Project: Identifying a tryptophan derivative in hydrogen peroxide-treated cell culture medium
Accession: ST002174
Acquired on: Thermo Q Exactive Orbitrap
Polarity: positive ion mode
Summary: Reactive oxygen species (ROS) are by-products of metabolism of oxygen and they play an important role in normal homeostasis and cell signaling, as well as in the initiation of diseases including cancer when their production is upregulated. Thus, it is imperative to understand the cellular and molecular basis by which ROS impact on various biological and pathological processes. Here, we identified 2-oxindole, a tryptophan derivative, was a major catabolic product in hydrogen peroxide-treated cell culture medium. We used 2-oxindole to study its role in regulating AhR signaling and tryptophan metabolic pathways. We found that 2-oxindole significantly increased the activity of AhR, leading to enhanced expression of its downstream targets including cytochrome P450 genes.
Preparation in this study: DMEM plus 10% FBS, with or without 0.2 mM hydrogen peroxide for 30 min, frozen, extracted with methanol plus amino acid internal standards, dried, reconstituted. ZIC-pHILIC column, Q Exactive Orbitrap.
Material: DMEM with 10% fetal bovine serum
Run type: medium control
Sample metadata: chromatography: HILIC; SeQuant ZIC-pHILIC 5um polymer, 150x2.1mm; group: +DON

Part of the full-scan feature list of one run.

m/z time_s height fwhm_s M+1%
119.0583 709 7.3e5 11 -
329.1479 709 7.2e5 11 10
106.0501 710 2.2e7 12 0
88.0398 710 1.2e6 12 -
107.0535 710 6.1e5 10 12
110.0572 712 7.0e6 11 -
212.0426 714 7.0e6 10 3
315.0578 714 2.7e6 12 8
176.1028 717 6.8e5 9 -
118.0792 722 1.4e6 76 -
399.1437 724 1.4e6 22 -
192.0322 725 2.2e6 17 5
365.1045 725 9.2e5 14 11
196.0393 727 1.9e6 17 2
110.0716 727 1.0e6 76 -
234.0765 727 9.3e5 54 5
106.0866 757 4.9e6 27 4
335.0729 757 1.3e6 12 7
104.0710 774 7.3e5 84 -
258.1094 777 1.2e6 101 7
262.0499 784 1.1e6 23 -
584.0878 785 1.5e6 13 20
185.0763 785 8.2e5 19 9
405.0084 785 5.8e5 13 14
198.0968 788 7.8e5 11 5
171.1125 788 7.7e5 88 -
74.0970 789 4.9e6 26 4
203.0521 789 3.1e6 18 4
337.1708 801 2.9e6 12 10
347.1791 801 2.6e6 12 6
309.1647 805 1.4e6 12 11
104.0877 805 1.1e6 6 8
432.1110 808 2.2e6 14 6
436.1180 808 2.0e6 15 5
430.1043 808 5.6e5 14 14
104.1264 810 1.3e6 10 -
104.1072 812 1.1e8 23 6
104.1264 815 1.4e6 8 6
104.0883 815 1.2e6 8 -
104.0879 820 8.4e5 6 -
104.1263 823 9.7e5 7 -
104.0877 829 5.3e5 9 -
242.6413 837 5.5e5 18 19
212.0946 847 1.4e7 51 7
312.0989 847 5.2e6 15 1
623.1918 847 2.8e6 13 9
311.0958 847 2.8e6 15 28
309.5909 847 1.9e6 15 -
621.1852 847 1.4e6 13 26
310.0925 847 1.3e6 14 -
618.1753 847 9.8e5 13 -
310.5940 847 9.2e5 15 -
619.1787 847 6.3e5 13 -
312.6007 847 5.3e5 14 -
104.0711 855 6.9e5 40 -
144.9819 871 2.8e6 749 3
133.0277 872 1.9e6 11 -
248.0211 872 9.4e5 11 -
104.1073 883 9.5e6 23 0
165.0877 891 1.3e6 94 -
156.0766 892 9.0e5 97 -
104.0710 912 6.7e5 253 -
90.0919 941 5.3e5 51 -
203.1499 959 5.7e5 18 6
100.1124 973 1.5e6 49 -
115.0868 1038 7.9e5 30 5
133.0970 1040 4.8e6 30 5
116.0707 1040 3.6e6 30 5
164.0666 1062 6.2e5 566 -
161.1282 1073 1.9e6 25 5
246.1807 1080 2.8e6 25 10
234.0765 1099 6.2e5 264 -
137.0708 1117 1.2e6 35 4
169.0944 1134 1.3e6 26 3
147.1125 1135 2.8e7 26 7
130.0861 1135 9.5e6 26 6
84.0813 1135 2.3e6 27 6
358.1994 1135 8.2e5 23 12
191.1021 1135 6.7e5 21 5
155.1266 1137 1.0e7 25 0
137.1032 1137 2.7e6 24 -
90.0951 1138 1.3e6 27 -
175.1186 1196 5.2e7 35 7
185.1268 1201 4.2e7 35 0
184.1238 1201 1.7e6 35 -
176.1159 1202 6.6e5 33 -
139.0177 1206 1.4e6 570 3
123.0404 1226 1.2e6 566 -
97.9917 1226 8.1e5 543 -
234.0765 1412 1.0e6 199 -
143.0394 1431 5.7e5 226 -
74.0970 1453 1.2e6 17 -
128.9794 1457 1.8e6 10 -
128.9263 1459 1.9e6 16 -
128.9269 1463 2.6e6 8 -
442.8997 1467 3.1e6 37 6
128.9798 1467 3.0e6 27 -
314.9017 1467 1.7e6 37 -
873.8013 1467 9.7e5 28 -
720.7738 1467 6.4e5 27 10
129.0328 1469 1.2e6 21 -
236.9211 1469 5.6e5 38 -
592.8019 1474 8.9e5 32 9
831.8104 1474 8.9e5 32 -
169.9796 1474 7.1e5 37 -
979.7649 1474 5.6e5 23 19
424.8631 1476 5.5e6 34 5
800.8103 1476 4.4e6 30 11
884.7924 1476 2.9e6 30 15
552.8092 1476 2.9e6 30 6
674.8370 1476 1.8e6 34 12
105.0426 1476 1.6e6 28 4
968.7742 1476 1.6e6 28 15
676.8098 1476 1.6e6 30 12
842.8013 1476 1.6e6 28 16
636.7916 1476 1.3e6 28 8
614.8096 1476 1.2e6 32 8
906.7745 1476 9.9e5 28 15
853.7921 1476 9.9e5 28 17
358.8915 1476 8.9e5 34 -
895.7834 1476 8.0e5 28 16
354.8941 1476 7.1e5 34 -
234.8527 1476 5.9e5 21 -
612.8370 1476 5.9e5 34 15
234.9814 1476 5.5e5 12 -
760.7921 1476 5.5e5 28 11
168.9062 1476 5.4e5 28 -
128.9533 1478 2.7e8 42 1
234.9171 1478 6.4e7 40 2
168.9455 1478 5.1e7 44 -
274.9093 1478 3.7e7 38 2
318.8992 1478 2.2e7 37 3
296.9173 1478 2.1e7 40 3
340.8810 1478 1.8e7 35 3
380.8990 1478 1.6e7 37 4
526.8819 1478 1.2e7 37 7
402.8812 1478 1.1e7 35 4
380.8734 1478 1.0e7 34 4
548.8638 1478 9.3e6 34 7
464.8817 1478 9.2e6 34 5
632.8461 1478 7.4e6 32 9
446.8450 1478 7.4e6 34 5
486.8634 1478 7.2e6 34 -
212.9352 1478 6.1e6 40 2
716.8281 1478 5.9e6 32 9
610.8642 1478 5.4e6 34 9
358.9173 1478 5.1e6 38 4
694.8463 1478 4.9e6 34 10
208.9380 1478 4.6e6 40 -
570.8459 1478 4.5e6 32 6
252.9275 1478 4.2e6 38 -
486.8376 1478 3.5e6 30 -
106.9718 1478 3.3e6 45 -
778.8286 1478 3.2e6 32 -
654.8280 1478 3.0e6 32 9
508.8456 1478 2.4e6 32 8
592.8277 1478 1.9e6 32 7
758.8192 1478 1.9e6 28 -
738.8102 1478 1.6e6 28 13
862.8106 1478 1.6e6 32 11
530.8274 1478 1.6e6 30 7
663.8461 1478 1.5e6 34 12
705.8371 1478 1.4e6 32 12
747.8282 1478 1.4e6 32 -
822.7921 1478 1.3e6 28 9
946.7927 1478 1.2e6 28 16
685.8281 1478 1.2e6 32 11
621.8551 1478 1.2e6 37 -
789.8193 1478 1.2e6 30 13
926.7832 1478 1.1e6 28 20
769.8100 1478 1.1e6 30 -
658.7735 1478 1.1e6 26 11
643.8370 1478 1.1e6 34 13
727.8189 1478 1.1e6 32 14
698.7917 1478 1.0e6 30 -
811.8011 1478 9.6e5 26 14
420.8657 1478 9.6e5 32 -
915.7926 1478 8.3e5 25 -
579.8639 1478 7.5e5 37 -
937.7740 1478 7.1e5 28 -
559.8547 1478 6.5e5 35 6
696.8191 1478 5.8e5 30 -
957.7832 1478 5.6e5 28 24
780.8011 1478 5.3e5 28 -
128.8732 1480 1.3e6 20 -
590.8548 1480 1.1e6 34 9
601.8458 1480 9.9e5 32 -
234.8510 1482 5.4e5 41 -
128.9270 1484 2.7e6 22 -
128.9799 1488 2.2e6 22 -
128.9789 1490 8.7e5 6 -
128.9803 1496 1.3e6 8 -
128.9275 1497 1.0e6 6 -
128.9272 1498 8.9e5 8 -
128.9796 1501 1.4e6 10 -
234.0764 1508 8.9e5 35 -
144.9273 1522 2.5e6 16 1
78.9562 1531 1.9e6 40 -
160.9010 1535 5.9e6 30 1
216.8672 1537 6.6e5 27 -
176.8749 1542 1.6e7 21 1
94.9300 1542 1.5e7 26 -
96.9281 1542 2.3e6 26 -
276.8307 1542 8.6e5 18 -
138.9192 1542 6.3e5 26 -
232.8411 1542 6.0e5 18 -
250.0503 1543 2.1e6 48 6
